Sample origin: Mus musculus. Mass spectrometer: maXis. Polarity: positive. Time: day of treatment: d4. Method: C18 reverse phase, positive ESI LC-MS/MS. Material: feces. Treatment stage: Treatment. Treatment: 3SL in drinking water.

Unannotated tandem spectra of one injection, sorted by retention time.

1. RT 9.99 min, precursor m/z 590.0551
           Ion m/z Relative intensity
-------------------------------------
           115.071                  2
           117.090                  1
           313.195                  1
           371.232                  2
           387.226                  1
           389.246                  2
           409.262                  1
           429.275                  1
           438.280                  1
           445.256                  1
           447.283                  6
           458.800                  1
           503.322                  1
           505.323                  2
           506.327                  1
           563.364                  2
           587.384                  1
           587.392                  1
           590.055                100

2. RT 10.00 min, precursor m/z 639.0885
           Ion m/z Relative intensity
-------------------------------------
           108.084                  1
           117.088                  2
           175.133                  1
           313.195                  2
           347.192                  1
           375.227                  1
           389.241                  4
           395.239                  1
           405.241                  1
           419.251                  1
           424.272                  1
           424.768                  1
           429.275                  1
           447.287                  3
           448.285                  1
           505.325                  4
           511.829                  1
           563.370                  1
           579.359                  1
           621.411                  2
           622.409                  1
           639.087                100

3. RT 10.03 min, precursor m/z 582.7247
           Ion m/z Relative intensity
-------------------------------------
           117.088                 45
           175.129                 27
           313.193                 38
           331.204                 43
           351.214                 38
           380.237                 44
           380.737                 30
           389.243                100
           390.247                 25
           409.259                 72
           429.273                 30
           438.281                 53
           445.268                 24
           447.286                 64
           448.289                 23
           467.297                 54
           487.309                 28
           496.323                 36
           496.818                 23
           505.323                 33
           506.332                 35
           563.364                 27

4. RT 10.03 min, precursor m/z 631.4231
           Ion m/z Relative intensity
-------------------------------------
           117.088                 46
           175.129                 46
           179.110                 37
           313.190                 41
           351.214                 41
           361.215                 63
           366.220                 47
           380.240                 52
           389.242                 59
           395.242                 55
           409.257                 41
           419.250                100
           424.263                 73
           438.282                 48
           447.284                 58
           453.283                 63
           453.787                 43
           477.296                 55
           482.305                 53
           505.326                 35
           511.324                 40
           563.368                 47

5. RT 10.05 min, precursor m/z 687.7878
           Ion m/z Relative intensity
-------------------------------------
           108.082                  2
           117.088                  2
           133.082                  3
           342.212                  2
           373.232                  2
           389.246                  2
           395.246                  2
           402.257                  2
           424.262                  2
           424.775                  2
           438.295                  2
           477.298                  2
           505.331                  2
           506.333                  2
           526.324                  2
           638.757                  3
           639.083                  4
           639.423                  5
           639.754                  3
           640.441                  2
           672.170                  2
           687.787                100

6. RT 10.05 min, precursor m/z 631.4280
           Ion m/z Relative intensity
-------------------------------------
           115.074                 61
           117.089                 68
           186.120                 45
           313.196                 55
           351.220                 72
           351.717                 62
           361.215                 54
           366.224                 49
           389.246                 89
           395.248                 87
           409.261                 67
           419.254                 87
           424.266                 75
           438.285                 65
           447.284                 96
           453.284                100
           453.789                 47
           467.802                 50
           482.311                 47
           496.328                 56
           505.326                 77
           511.829                 46

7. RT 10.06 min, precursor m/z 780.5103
           Ion m/z Relative intensity
-------------------------------------
           352.207                  2
           377.215                  2
           381.229                  2
           393.208                  2
           447.270                  2
           461.285                  2
           463.284                  2
           468.287                  2
           519.330                  2
           548.345                  2
           702.798                  2
           717.146                  2
           726.452                  2
           727.138                  2
           731.472                  2
           731.809                  8
           732.148                  4
           732.486                  3
           732.806                  2
           733.783                  3
           767.497                  2
           780.511                100

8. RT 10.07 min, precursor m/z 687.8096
           Ion m/z Relative intensity
-------------------------------------
           157.124                  1
           175.139                  1
           389.255                  2
           395.259                  1
           402.265                  1
           405.255                  2
           409.271                  1
           410.263                  1
           419.274                  1
           424.280                  1
           429.287                  1
           431.282                  1
           447.301                  1
           468.309                  1
           505.342                  1
           563.383                  1
           621.423                  1
           639.443                  1
           652.448                  1
           671.689                  1
           679.463                  1
           687.810                100

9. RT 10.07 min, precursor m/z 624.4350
           Ion m/z Relative intensity
-------------------------------------
            99.083                  1
           108.087                  2
           117.092                  2
           166.134                  1
           332.216                  1
           371.243                  1
           373.247                  1
           375.237                  2
           389.259                  2
           409.275                  2
           431.282                  1
           433.283                  2
           447.302                  2
           448.305                  1
           505.344                  1
           545.384                  2
           549.377                  1
           563.390                  2
           607.416                  1
           621.429                  2
           622.039                  8
           624.435                100

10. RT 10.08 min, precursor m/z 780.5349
           Ion m/z Relative intensity
-------------------------------------
            89.063                  2
           175.136                  2
           353.705                  2
           396.265                  2
           403.273                  2
           421.254                  2
           433.262                  1
           446.784                  2
           505.330                  2
           651.442                  2
           679.948                  2
           702.482                  2
           702.818                  2
           716.831                  2
           717.493                  2
           725.488                  3
           726.823                  2
           731.841                  5
           732.176                  3
           767.524                  2
           777.553                  2
           780.535                100

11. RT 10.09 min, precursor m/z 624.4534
           Ion m/z Relative intensity
-------------------------------------
           117.095                  1
           157.128                  1
           317.209                  1
           331.220                  1
           373.250                  1
           375.254                  2
           402.275                  1
           431.296                  1
           438.308                  2
           447.317                  2
           448.321                  1
           460.328                  1
           467.331                  1
           489.343                  1
           491.340                  2
           505.359                  2
           563.407                  1
           607.434                  1
           621.446                  1
           622.059                  4
           622.451                  1
           624.453                100

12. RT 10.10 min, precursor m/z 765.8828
           Ion m/z Relative intensity
-------------------------------------
           117.096                  2
           133.092                  2
           177.122                  2
           361.238                  2
           363.226                  1
           373.252                  1
           402.282                  2
           403.267                  1
           431.300                  1
           435.275                  3
           483.330                  2
           504.347                  2
           519.361                  1
           526.369                  2
           540.370                  1
           716.844                  2
           717.182                  4
           717.516                  3
           718.197                  1
           719.166                  1
           763.207                  2
           765.882                100

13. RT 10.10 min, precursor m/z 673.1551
           Ion m/z Relative intensity
-------------------------------------
           108.092                  2
           115.081                  3
           157.134                  1
           175.141                  1
           177.123                  1
           333.203                  1
           388.261                  1
           389.268                  2
           402.283                  2
           409.284                  2
           433.300                  1
           447.320                  2
           475.330                  1
           505.355                  1
           511.365                  1
           621.445                  1
           624.117                  1
           624.441                  1
           637.444                  1
           651.457                  1
           671.468                  5
           673.154                100

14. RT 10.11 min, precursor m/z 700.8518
           Ion m/z Relative intensity
-------------------------------------
            99.084                 32
           233.185                 37
           377.231                 41
           389.270                 43
           438.309                 36
           447.317                 68
           461.311                 43
           461.815                 39
           467.325                 33
           490.335                 47
           491.340                 33
           493.323                 37
           505.356                 53
           563.402                 60
           679.495                 49
           697.154                 79
           697.493                 91
           697.828                100
           698.159                 60
           698.516                 31
           699.016                 40
           699.261                 77

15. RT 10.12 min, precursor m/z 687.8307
           Ion m/z Relative intensity
-------------------------------------
           175.140                  1
           313.212                  1
           380.263                  1
           381.256                  1
           389.271                  1
           391.256                  1
           409.283                  1
           438.311                  1
           439.305                  1
           447.315                  1
           449.297                  1
           467.329                  1
           468.327                  1
           487.347                  1
           497.354                  1
           505.357                  1
           526.367                  1
           563.405                  1
           623.431                  1
           679.492                  1
           681.476                  1
           687.831                100

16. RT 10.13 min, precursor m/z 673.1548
           Ion m/z Relative intensity
-------------------------------------
           108.093                  1
           117.096                  1
           233.187                  1
           313.216                  1
           331.224                  1
           359.239                  1
           371.258                  1
           380.262                  1
           388.261                  1
           389.270                  1
           405.265                  1
           433.297                  1
           446.311                  1
           447.314                  2
           475.327                  1
           491.344                  1
           505.359                  1
           533.372                  1
           563.409                  1
           624.446                  1
           671.470                  1
           673.154                100

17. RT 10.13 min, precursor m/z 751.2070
           Ion m/z Relative intensity
-------------------------------------
           108.095                  1
           117.098                  1
           133.090                  1
           157.130                  1
           205.153                  1
           313.213                  1
           330.216                  1
           337.222                  1
           367.749                  1
           388.261                  1
           403.268                  1
           461.309                  1
           475.328                  1
           505.340                  1
           535.371                  1
           551.367                  1
           702.172                  4
           702.503                  3
           702.840                  3
           703.176                  2
           731.865                  1
           751.206                100

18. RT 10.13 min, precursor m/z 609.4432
           Ion m/z Relative intensity
-------------------------------------
           108.090                  1
           115.083                  1
           117.096                  2
           175.144                  1
           233.184                  1
           255.167                  1
           313.218                  2
           351.244                  1
           371.261                  1
           375.251                  1
           389.270                  3
           409.283                  1
           438.313                  2
           447.314                  3
           448.315                  1
           467.334                  1
           503.341                  1
           505.357                  3
           525.879                  1
           563.401                  2
           603.440                  1
           609.443                100

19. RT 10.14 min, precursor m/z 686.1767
           Ion m/z Relative intensity
-------------------------------------
           117.096                 97
           380.262                 73
           389.270                 67
           409.285                 55
           410.277                100
           439.299                 63
           447.315                 87
           449.294                 75
           467.325                 57
           468.322                 52
           496.854                 53
           497.342                 63
           505.356                 84
           555.388                 52
           563.404                 60
           565.384                 51
           621.447                 68
           679.494                 58
           681.471                 68
           682.484                 77
           682.816                 64
           683.153                 98

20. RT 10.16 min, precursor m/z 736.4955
           Ion m/z Relative intensity
-------------------------------------
            99.080                  1
           117.092                  2
           133.085                  1
           352.215                  1
           381.235                  1
           395.745                  1
           403.247                  1
           424.272                  1
           438.286                  1
           519.330                  1
           521.335                  1
           591.387                  1
           623.396                  1
           687.461                  2
           687.796                  3
           688.125                  3
           688.802                  1
           695.461                  1
           697.452                  1
           709.476                  1
           725.471                  1
           736.495                100

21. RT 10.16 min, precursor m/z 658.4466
           Ion m/z Relative intensity
-------------------------------------
           108.086                  2
           117.090                  2
           157.120                  2
           186.123                  1
           233.176                  2
           342.217                  1
           361.222                  2
           366.233                  1
           371.241                  2
           380.752                  1
           389.251                  2
           395.253                  2
           409.260                  1
           419.262                  2
           438.287                  1
           447.295                  3
           453.294                  1
           477.310                  1
           505.330                  2
           563.371                  2
           609.743                  1
           658.446                100

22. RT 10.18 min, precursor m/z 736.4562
           Ion m/z Relative intensity
-------------------------------------
            87.038                  1
           115.070                  1
           117.083                  1
           133.078                  1
           389.227                  1
           396.218                  1
           410.242                  1
           417.742                  1
           419.236                  1
           424.252                  1
           453.271                  1
           490.286                  1
           491.291                  1
           511.305                  1
           512.809                  1
           563.342                  1
           681.409                  1
           687.424                  1
           687.756                  2
           688.096                  2
           688.423                  2
           736.456                100

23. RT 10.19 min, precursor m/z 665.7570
           Ion m/z Relative intensity
-------------------------------------
           117.085                 53
           133.081                 44
           351.208                 42
           359.204                 47
           371.218                 46
           380.226                 62
           380.723                 43
           388.224                 80
           389.228                 89
           405.227                 51
           409.749                 47
           417.240                100
           417.742                 49
           438.265                 70
           446.261                 65
           447.270                 74
           463.264                 43
           467.284                 45
           475.281                 43
           496.307                 44
           505.310                 67
           662.918                 42

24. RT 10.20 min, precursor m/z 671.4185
           Ion m/z Relative intensity
-------------------------------------
           117.082                 58
           133.075                 48
           175.122                 61
           359.197                 51
           371.210                 53
           380.218                 60
           388.213                 48
           389.220                100
           405.218                 49
           409.237                 87
           417.230                 66
           447.260                 72
           482.274                 47
           504.292                 72
           504.806                 49
           505.294                 60
           533.312                 56
           579.326                 75
           621.376                 85
           667.729                 48
           668.063                 60
           668.390                 51

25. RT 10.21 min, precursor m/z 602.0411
           Ion m/z Relative intensity
-------------------------------------
           117.082                 66
           175.118                 32
           313.178                 52
           342.196                 27
           351.196                 43
           351.698                 32
           371.213                 27
           380.219                 65
           380.714                 29
           389.222                 74
           390.224                 36
           409.239                 83
           409.737                 45
           438.255                 79
           447.261                100
           458.269                 39
           467.274                 50
           495.279                 29
           496.298                 76
           505.300                 48
           516.307                 33
           545.329                 26

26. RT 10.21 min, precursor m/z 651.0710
           Ion m/z Relative intensity
-------------------------------------
           175.120                 51
           361.194                 63
           366.206                 73
           380.217                 68
           389.222                 87
           395.224                 69
           409.239                 55
           419.232                100
           424.239                 98
           424.740                 72
           438.255                 74
           447.264                 76
           453.258                 85
           460.265                 52
           467.270                 55
           467.776                 74
           477.276                 58
           482.284                 95
           496.291                 69
           505.301                 55
           511.794                 67
           535.305                 51

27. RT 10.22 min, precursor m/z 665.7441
           Ion m/z Relative intensity
-------------------------------------
           117.084                 38
           233.158                 35
           313.175                 47
           371.213                 44
           380.217                 44
           388.213                 62
           389.224                100
           409.236                 47
           417.234                 52
           417.733                 35
           446.252                 53
           447.262                 52
           463.257                 48
           467.778                 47
           475.275                 34
           505.297                 41
           643.727                 35
           662.650                 38
           663.399                 48
           663.883                 49
           664.058                 39
           664.136                 61

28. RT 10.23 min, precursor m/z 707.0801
           Ion m/z Relative intensity
-------------------------------------
            89.051                  1
            99.071                  1
           186.109                  2
           233.153                  2
           331.177                  1
           351.189                  1
           371.210                  1
           391.195                  1
           419.223                  1
           424.229                  1
           446.243                  1
           447.257                  1
           453.254                  1
           533.299                  1
           540.309                  1
           565.303                  1
           651.369                  1
           658.048                  2
           658.385                  3
           658.715                  3
           659.053                  1
           707.080                100

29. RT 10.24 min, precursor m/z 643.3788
           Ion m/z Relative intensity
-------------------------------------
           117.080                  3
           157.109                  2
           175.120                  1
           313.173                  2
           317.163                  2
           331.180                  2
           373.200                  2
           375.204                  1
           389.216                  4
           390.220                  2
           402.213                  2
           429.239                  2
           431.240                  2
           438.252                  2
           447.252                  3
           489.270                  2
           491.279                  2
           505.282                  2
           525.308                  1
           549.314                  2
           563.321                  2
           643.378                100

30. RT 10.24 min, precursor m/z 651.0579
           Ion m/z Relative intensity
-------------------------------------
           117.081                 79
           175.116                 60
           351.192                 72
           366.194                 49
           371.206                 55
           380.213                 88
           389.215                 70
           395.216                 53
           419.222                 84
           424.234                100
           424.736                 78
           431.240                 65
           438.248                 62
           447.254                 91
           453.249                 82
           453.761                 70
           477.260                 71
           482.270                 61
           505.292                 59
           511.286                 47
           540.804                 47
           649.359                 50

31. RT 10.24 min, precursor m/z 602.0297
           Ion m/z Relative intensity
-------------------------------------
           117.083                 58
           177.096                 31
           186.107                 26
           233.155                 34
           313.166                 59
           322.171                 29
           331.178                 34
           342.193                 29
           380.213                 42
           389.216                 95
           400.222                 29
           409.227                 87
           409.735                 61
           438.248                 95
           447.254                100
           448.252                 33
           467.266                 51
           467.767                 31
           496.785                 47
           503.276                 25
           525.301                 37
           563.329                 28

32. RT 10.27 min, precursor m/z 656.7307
           Ion m/z Relative intensity
-------------------------------------
           337.171                 63
           351.192                 57
           375.201                 59
           380.206                 55
           389.218                 78
           402.225                 51
           419.222                100
           438.242                 67
           453.249                 57
           460.256                 58
           467.261                 60
           477.254                 49
           482.262                 61
           505.282                 89
           511.284                 53
           563.322                 50
           621.358                 99
           651.368                 53
           653.114                 50
           653.365                 77
           653.710                 66
           653.862                 56

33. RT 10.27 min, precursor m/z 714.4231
           Ion m/z Relative intensity
-------------------------------------
           117.079                 47
           133.073                 44
           175.114                 52
           319.144                 39
           374.193                 51
           374.688                 57
           380.208                 57
           380.713                 45
           389.213                 46
           403.210                 44
           409.225                 39
           432.231                 57
           447.253                 48
           461.251                 55
           505.286                 47
           519.280                 45
           658.045                100
           658.382                 47
           658.713                 51
           659.047                 53
           692.067                 56
           692.402                 39

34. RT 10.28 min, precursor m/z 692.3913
           Ion m/z Relative intensity
-------------------------------------
           115.065                  1
           117.079                  2
           175.115                  1
           233.149                  1
           373.198                  1
           375.191                  1
           389.209                  2
           409.219                  1
           417.218                  1
           417.719                  1
           429.230                  1
           446.236                  1
           447.244                  1
           463.235                  1
           505.278                  2
           562.304                  1
           621.348                  1
           643.696                  1
           644.027                  2
           644.369                  1
           679.381                  1
           692.390                100

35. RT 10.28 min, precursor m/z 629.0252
           Ion m/z Relative intensity
-------------------------------------
            90.966                  2
            99.066                  2
           108.073                  3
           115.063                  2
           117.078                  2
           137.089                  2
           175.111                  3
           233.147                  2
           331.169                  2
           332.179                  2
           389.205                  4
           409.223                  2
           438.241                  2
           447.241                  4
           467.254                  2
           505.279                  4
           563.314                  4
           564.313                  2
           621.344                  3
           622.357                  2
           627.339                  5
           629.023                100

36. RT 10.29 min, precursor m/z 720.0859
           Ion m/z Relative intensity
-------------------------------------
           175.114                 30
           215.118                 34
           313.166                 34
           380.708                 35
           389.207                 50
           403.206                 38
           409.222                 38
           432.219                 30
           438.239                 37
           438.741                 38
           447.243                 42
           461.238                 51
           490.256                 34
           497.278                 32
           505.279                 43
           548.297                 42
           577.307                 30
           607.333                 33
           679.388                 41
           716.397                 73
           716.726                 83
           717.060                100

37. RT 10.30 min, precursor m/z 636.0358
           Ion m/z Relative intensity
-------------------------------------
           117.077                 62
           331.172                 36
           371.202                 51
           373.194                 41
           375.195                 43
           389.207                 53
           402.210                100
           409.220                 63
           429.233                 36
           431.236                 62
           431.733                 37
           433.226                 61
           438.237                 36
           438.737                 41
           447.240                 69
           460.251                 50
           460.749                 41
           467.254                 66
           489.265                 39
           496.272                 42
           496.776                 42
           518.283                 36

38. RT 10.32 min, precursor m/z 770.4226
           Ion m/z Relative intensity
-------------------------------------
            99.068                  1
           117.077                  2
           366.186                  1
           395.201                  1
           424.222                  1
           425.210                  1
           431.230                  1
           446.229                  1
           475.250                  1
           488.264                  1
           541.268                  1
           692.049                  2
           707.063                  2
           707.395                  2
           716.049                  1
           721.396                  3
           721.730                  4
           722.064                  3
           722.395                  1
           739.388                  1
           751.073                  2
           770.422                100

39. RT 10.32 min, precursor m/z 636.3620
           Ion m/z Relative intensity
-------------------------------------
           117.076                 58
           175.112                 40
           186.097                 52
           313.159                 42
           351.180                 47
           373.190                 50
           375.187                 65
           380.192                 77
           389.202                 87
           402.205                 66
           409.220                 49
           431.223                100
           433.221                 69
           438.235                 56
           447.239                 51
           460.244                 40
           489.263                 48
           505.275                 38
           518.276                 40
           518.783                 39
           547.292                 38
           634.341                 41

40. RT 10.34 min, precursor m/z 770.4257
           Ion m/z Relative intensity
-------------------------------------
           144.060                  2
           233.148                  2
           305.123                  2
           424.220                  2
           425.217                  2
           431.226                  2
           433.223                  2
           439.228                  2
           447.224                  2
           468.246                  2
           496.257                  2
           563.292                  2
           607.330                  2
           677.717                  2
           692.056                  4
           707.068                  2
           721.397                  2
           721.731                  3
           722.064                  4
           722.396                  2
           737.410                  2
           770.427                100

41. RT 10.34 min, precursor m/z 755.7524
           Ion m/z Relative intensity
-------------------------------------
           117.076                  1
           157.105                  1
           328.164                  1
           347.163                  1
           373.176                  2
           381.185                  1
           395.203                  1
           446.233                  2
           643.368                  1
           677.367                  2
           692.056                  2
           692.387                  2
           705.660                  2
           706.722                  7
           707.055                  8
           707.394                  5
           707.728                  3
           708.056                  3
           709.385                  1
           739.390                  2
           753.416                  2
           755.752                100

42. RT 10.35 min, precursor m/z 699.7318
           Ion m/z Relative intensity
-------------------------------------
           313.161                 36
           389.202                 35
           391.184                 47
           410.208                 63
           410.705                 32
           438.225                 41
           439.227                 59
           449.222                 33
           468.242                 37
           497.260                 43
           497.767                 44
           498.260                 36
           526.280                 45
           563.309                 33
           629.017                 35
           643.363                 47
           644.027                 48
           677.378                 72
           677.714                100
           678.043                 63
           697.715                 37
           698.037                 35

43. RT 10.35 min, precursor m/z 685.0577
           Ion m/z Relative intensity
-------------------------------------
           133.070                 47
           175.111                 65
           347.164                 49
           359.177                 54
           380.201                 68
           389.203                 73
           402.214                 49
           405.199                 61
           409.218                 46
           417.214                 80
           446.231                 61
           446.731                 48
           447.241                 82
           475.249                100
           505.274                 48
           511.270                 49
           562.297                 56
           563.311                 47
           628.681                 54
           629.016                 77
           629.361                 47
           643.688                 51

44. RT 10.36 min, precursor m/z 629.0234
           Ion m/z Relative intensity
-------------------------------------
           331.170                  1
           351.187                  1
           380.204                  1
           380.702                  1
           389.207                  3
           409.217                  1
           409.723                  1
           429.236                  1
           438.240                  1
           438.740                  1
           447.243                  2
           467.257                  1
           496.276                  1
           505.278                  2
           525.287                  1
           563.316                  2
           621.351                  2
           629.023                100

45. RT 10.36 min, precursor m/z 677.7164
           Ion m/z Relative intensity
-------------------------------------
           117.079                  1
           175.115                  1
           361.180                  1
           380.198                  1
           389.207                  1
           395.204                  1
           419.210                  1
           424.724                  1
           438.236                  1
           447.242                  1
           453.241                  1
           482.256                  1
           496.273                  1
           505.281                  1
           563.314                  1
           621.347                  1
           629.019                  1
           629.358                  1
           651.346                  1
           674.866                  1
           675.366                  1
           677.716                100

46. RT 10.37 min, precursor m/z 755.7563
           Ion m/z Relative intensity
-------------------------------------
           117.076                  1
           157.103                  1
           313.167                  1
           389.207                  1
           395.206                  1
           396.203                  1
           417.207                  2
           439.233                  1
           446.234                  1
           447.241                  2
           490.266                  1
           579.301                  1
           692.395                  1
           706.722                  3
           707.068                  2
           707.403                  5
           707.729                  3
           708.070                  2
           709.388                  1
           711.388                  1
           725.392                  1
           755.756                100

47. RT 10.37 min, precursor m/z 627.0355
           Ion m/z Relative intensity
-------------------------------------
           117.078                 33
           175.114                 27
           313.167                 24
           331.172                 52
           351.687                 27
           371.197                 40
           380.201                 45
           380.704                 27
           389.208                 87
           409.221                 58
           438.235                 58
           438.739                 26
           447.244                100
           467.256                 46
           496.278                 29
           503.260                 28
           505.273                 93
           554.306                 30
           561.299                 26
           563.311                 40
           621.348                 70
           622.360                 30

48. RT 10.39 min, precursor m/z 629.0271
           Ion m/z Relative intensity
-------------------------------------
           117.078                  1
           313.164                  1
           322.169                  1
           331.175                  1
           342.184                  1
           371.198                  1
           380.204                  1
           380.704                  1
           389.210                  2
           409.224                  1
           409.719                  1
           438.241                  1
           447.244                  2
           467.259                  1
           467.765                  1
           496.777                  1
           505.280                  2
           506.282                  1
           563.318                  2
           583.332                  1
           621.353                  2
           629.028                100

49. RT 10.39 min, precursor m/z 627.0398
           Ion m/z Relative intensity
-------------------------------------
           313.164                 56
           331.174                 33
           351.187                 60
           380.206                 61
           389.209                 98
           409.220                 75
           409.719                 45
           429.234                 45
           438.240                 75
           447.244                100
           467.264                 77
           467.758                 56
           496.274                 70
           505.281                 89
           506.287                 37
           525.283                 68
           554.303                 49
           563.314                 66
           564.320                 43
           621.349                 79
           622.355                 43

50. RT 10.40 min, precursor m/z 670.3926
           Ion m/z Relative intensity
-------------------------------------
           117.079                 45
           157.107                 43
           366.192                 58
           380.206                 74
           380.708                 45
           395.206                 80
           395.709                 52
           409.222                 70
           419.218                 77
           424.224                100
           438.242                 70
           447.244                 67
           453.243                 80
           453.746                 49
           467.256                 44
           482.264                 55
           496.779                 42
           525.296                 42
           535.288                 54
           540.289                 45
           563.314                 43
           628.691                 46

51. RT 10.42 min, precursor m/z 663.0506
           Ion m/z Relative intensity
-------------------------------------
           108.076                  1
           115.064                  2
           117.079                  3
           157.110                  1
           175.115                  1
           186.105                  2
           233.149                  2
           255.137                  2
           361.182                  1
           375.200                  2
           389.216                  2
           409.220                  2
           431.235                  2
           433.231                  2
           438.248                  2
           447.246                  4
           460.252                  2
           491.271                  2
           518.300                  2
           547.298                  1
           621.354                  2
           663.051                100

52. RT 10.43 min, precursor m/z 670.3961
           Ion m/z Relative intensity
-------------------------------------
           117.078                 44
           175.115                 40
           313.167                 52
           380.206                 60
           389.212                 63
           409.226                 44
           419.220                 64
           424.228                100
           438.240                 50
           447.246                 50
           453.252                 78
           467.257                 60
           477.256                 54
           482.264                 91
           496.278                 39
           505.280                 53
           511.283                 53
           540.299                 43
           628.688                 56
           629.026                 46
           667.622                 45
           667.864                 56

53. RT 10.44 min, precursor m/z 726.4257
           Ion m/z Relative intensity
-------------------------------------
           233.153                  1
           313.173                  1
           389.214                  1
           410.223                  1
           424.229                  1
           431.238                  1
           439.740                  1
           446.242                  1
           453.255                  1
           475.263                  1
           482.275                  1
           497.275                  1
           563.320                  1
           677.395                  3
           677.730                  2
           678.066                  2
           678.404                  1
           678.733                  1
           679.407                  1
           689.637                  1
           695.381                  1
           726.426                100

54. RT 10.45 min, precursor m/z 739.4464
           Ion m/z Relative intensity
-------------------------------------
           117.080                 39
           175.119                 37
           380.215                 45
           389.215                 33
           438.247                 63
           447.253                 36
           461.248                 34
           461.750                 37
           490.265                 33
           548.304                 37
           563.328                 38
           621.363                 45
           667.363                 34
           679.398                 34
           692.071                 42
           692.398                 58
           692.747                 39
           723.422                 45
           735.760                100
           736.089                 49
           736.179                 45
           736.424                 83

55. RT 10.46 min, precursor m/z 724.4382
           Ion m/z Relative intensity
-------------------------------------
           115.065                 15
           133.073                 15
           402.223                 18
           409.237                 18
           410.223                 18
           438.246                 18
           439.252                 16
           491.275                 32
           497.273                 18
           505.283                 40
           518.295                 15
           677.395                100
           677.730                 44
           678.065                 42
           678.404                 24
           678.741                 17
           720.744                 29
           721.077                 26
           721.417                 42
           721.757                 28
           722.089                 22
           722.416                 24

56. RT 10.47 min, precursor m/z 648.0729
           Ion m/z Relative intensity
-------------------------------------
           117.084                  3
           175.123                  4
           233.164                  3
           313.182                  2
           331.194                  2
           342.199                  3
           371.220                  2
           380.225                  2
           389.230                  3
           438.264                  3
           447.266                  3
           448.282                  2
           496.306                  2
           505.305                  3
           554.336                  2
           563.342                  2
           583.359                  2
           612.377                  2
           621.387                  4
           628.724                  3
           629.738                  2
           648.072                100

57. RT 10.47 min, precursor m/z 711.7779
           Ion m/z Relative intensity
-------------------------------------
            87.039                  1
            99.075                  2
           117.087                  1
           347.189                  1
           402.230                  1
           405.217                  1
           417.750                  1
           445.245                  1
           446.255                  2
           447.264                  2
           460.270                  2
           495.290                  2
           518.308                  2
           621.387                  1
           648.736                  1
           662.743                  4
           663.080                  3
           663.414                  6
           663.758                  2
           692.090                  2
           709.447                  1
           711.777                100

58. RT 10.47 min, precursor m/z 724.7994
           Ion m/z Relative intensity
-------------------------------------
            99.074                 35
           117.084                 38
           175.124                 38
           380.225                 37
           389.229                 52
           391.209                 40
           410.235                 34
           439.255                 42
           497.294                 68
           505.308                 50
           507.284                 36
           526.314                 34
           621.381                 35
           677.421                100
           677.755                 91
           678.092                 38
           678.422                 53
           679.431                 48
           721.108                 49
           721.440                 35
           721.771                 54
           722.108                 41

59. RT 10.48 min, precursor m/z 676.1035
           Ion m/z Relative intensity
-------------------------------------
           117.085                 52
           361.201                 97
           395.737                 41
           402.240                 58
           424.248                 70
           424.752                 43
           438.261                 50
           438.764                 55
           447.269                 83
           453.268                100
           467.289                 42
           491.299                 49
           496.312                 51
           505.305                 74
           554.353                 53
           621.386                 48
           628.723                 75
           629.060                 60
           673.068                 53
           673.414                 53

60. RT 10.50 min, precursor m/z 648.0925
           Ion m/z Relative intensity
-------------------------------------
           117.088                  2
           175.131                  1
           186.123                  1
           233.170                  1
           313.193                  1
           331.201                  2
           351.213                  2
           389.247                  2
           409.258                  3
           438.281                  2
           447.284                  2
           467.299                  1
           496.322                  1
           505.325                  2
           525.339                  1
           554.354                  1
           563.367                  1
           621.398                  1
           622.412                  1
           645.660                  1
           645.914                  1
           648.092                100

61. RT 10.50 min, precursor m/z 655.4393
           Ion m/z Relative intensity
-------------------------------------
           117.089                 50
           175.130                 49
           255.151                 51
           342.214                 51
           373.230                 73
           389.241                 58
           402.249                 99
           409.258                100
           431.273                 67
           431.772                 47
           433.270                 51
           438.274                 81
           447.283                 54
           448.287                 47
           460.291                 92
           460.791                 49
           489.316                 68
           491.308                 49
           496.320                 55
           505.324                 50
           547.345                 74
           652.173                 46

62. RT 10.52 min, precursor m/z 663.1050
           Ion m/z Relative intensity
-------------------------------------
           351.220                  1
           371.234                  1
           373.233                  1
           375.229                  1
           380.238                  1
           389.245                  1
           402.252                  1
           409.261                  1
           431.270                  1
           438.281                  1
           447.283                  2
           460.289                  1
           467.298                  1
           491.311                  1
           505.332                  1
           525.339                  1
           549.350                  1
           563.374                  1
           607.387                  1
           621.416                  1
           663.106                100

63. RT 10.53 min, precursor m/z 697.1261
           Ion m/z Relative intensity
-------------------------------------
            99.081                  2
           108.080                  1
           186.128                  2
           342.212                  1
           361.214                  2
           389.248                  2
           419.252                  2
           424.259                  2
           453.279                  1
           467.303                  2
           477.290                  1
           505.331                  2
           540.853                  1
           621.413                  2
           648.100                  2
           648.427                  5
           648.763                  3
           649.092                  4
           656.656                  2
           677.442                  2
           677.777                  3
           697.126                100
